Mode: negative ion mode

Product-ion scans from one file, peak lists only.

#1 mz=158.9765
158.979 ... 170, 150.723 ... 999, 146.669 ... 458, 141.894 ... 383, 126.977 ... 264

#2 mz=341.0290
253.020 ... 118, 225.033 ... 264, 211.043 ... 180, 210.986 ... 375, 207.044 ... 139, 202.030 ... 109, 195.048 ... 667, 183.044 ... 127, 182.043 ... 131, 181.035 ... 189, 169.037 ... 487, 168.025 ... 433, 159.038 ... 238, 157.031 ... 195, 153.033 ... 260, 145.024 ... 227, 141.037 ... 354, 139.056 ... 191, 138.049 ... 157, 137.028 ... 472, 136.983 ... 171, 133.033 ... 176, 129.040 ... 465, 125.042 ... 377, 123.011 ... 135, 113.042 ... 131, 101.076 ... 156, 101.041 ... 999

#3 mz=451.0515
301.047 ... 68, 261.014 ... 195, 245.053 ... 172, 245.019 ... 68, 235.031 ... 340, 233.011 ... 166, 229.056 ... 77, 223.030 ... 167, 221.017 ... 123, 207.025 ... 129, 205.016 ... 225, 195.039 ... 136, 193.019 ... 100, 191.040 ... 105, 189.023 ... 75, 181.020 ... 367, 179.041 ... 215, 177.024 ... 216, 175.047 ... 81, 165.024 ... 263, 164.012 ... 71, 163.039 ... 81, 153.025 ... 999, 149.030 ... 151, 136.992 ... 94, 135.012 ... 222, 119.054 ... 99, 111.013 ... 108

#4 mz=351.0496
291.043 ... 107, 279.039 ... 113, 263.041 ... 403, 262.026 ... 106, 237.058 ... 155, 234.035 ... 529, 232.057 ... 156, 223.046 ... 501, 221.063 ... 173, 219.055 ... 239, 218.040 ... 299, 211.046 ... 100, 210.038 ... 119, 209.063 ... 103, 206.043 ... 708, 197.031 ... 122, 195.049 ... 684, 194.037 ... 130, 193.066 ... 175, 191.052 ... 135, 183.048 ... 115, 179.057 ... 363, 173.021 ... 146, 171.048 ... 140, 167.052 ... 269, 145.032 ... 999, 137.028 ... 356, 101.041 ... 111

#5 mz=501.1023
351.059 ... 999, 350.045 ... 91, 322.065 ... 109, 308.041 ... 833, 307.026 ... 133, 305.049 ... 193, 291.037 ... 514, 279.041 ... 166, 277.053 ... 174, 262.031 ... 623, 261.060 ... 133, 252.046 ... 205, 251.073 ... 111, 249.062 ... 98, 247.021 ... 108, 234.042 ... 452, 223.045 ... 276, 219.049 ... 90, 211.045 ... 144, 209.061 ... 128, 208.055 ... 146, 205.016 ... 200, 195.052 ... 227, 173.027 ... 188, 167.053 ... 111, 165.019 ... 182, 145.032 ... 185, 137.027 ... 189

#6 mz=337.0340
292.817 ... 62, 237.056 ... 55, 208.052 ... 69, 198.024 ... 43, 197.032 ... 242, 195.049 ... 130, 194.042 ... 134, 193.063 ... 91, 193.034 ... 118, 183.047 ... 73, 171.049 ... 71, 169.034 ... 62, 166.048 ... 81, 155.050 ... 63, 145.032 ... 999, 141.034 ... 156, 113.036 ... 43, 107.010 ... 68

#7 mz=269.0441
182.043 ... 42, 155.055 ... 69, 154.040 ... 40, 130.075 ... 59, 121.031 ... 61, 117.036 ... 999, 107.012 ... 61

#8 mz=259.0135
138.969 ... 999

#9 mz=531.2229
163.044 ... 127, 161.064 ... 36, 145.034 ... 999, 119.053 ... 146, 117.037 ... 158

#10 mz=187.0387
159.047 ... 999, 158.040 ... 62, 103.057 ... 147, 101.044 ... 84

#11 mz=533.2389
163.041 ... 86, 145.032 ... 999, 119.048 ... 101, 117.035 ... 135

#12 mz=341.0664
292.820 ... 58, 198.037 ... 474, 195.051 ... 62, 185.064 ... 100, 183.049 ... 195, 182.033 ... 60, 181.019 ... 184, 171.049 ... 218, 169.036 ... 34, 167.054 ... 40, 165.993 ... 42, 159.049 ... 999, 155.055 ... 102, 153.023 ... 781, 143.055 ... 53, 142.043 ... 127, 141.023 ... 647, 139.006 ... 105, 137.030 ... 83, 136.991 ... 338, 135.012 ... 112, 129.037 ... 43, 117.037 ... 159, 115.056 ... 373, 113.025 ... 278, 111.010 ... 308, 110.004 ... 55, 109.031 ... 101
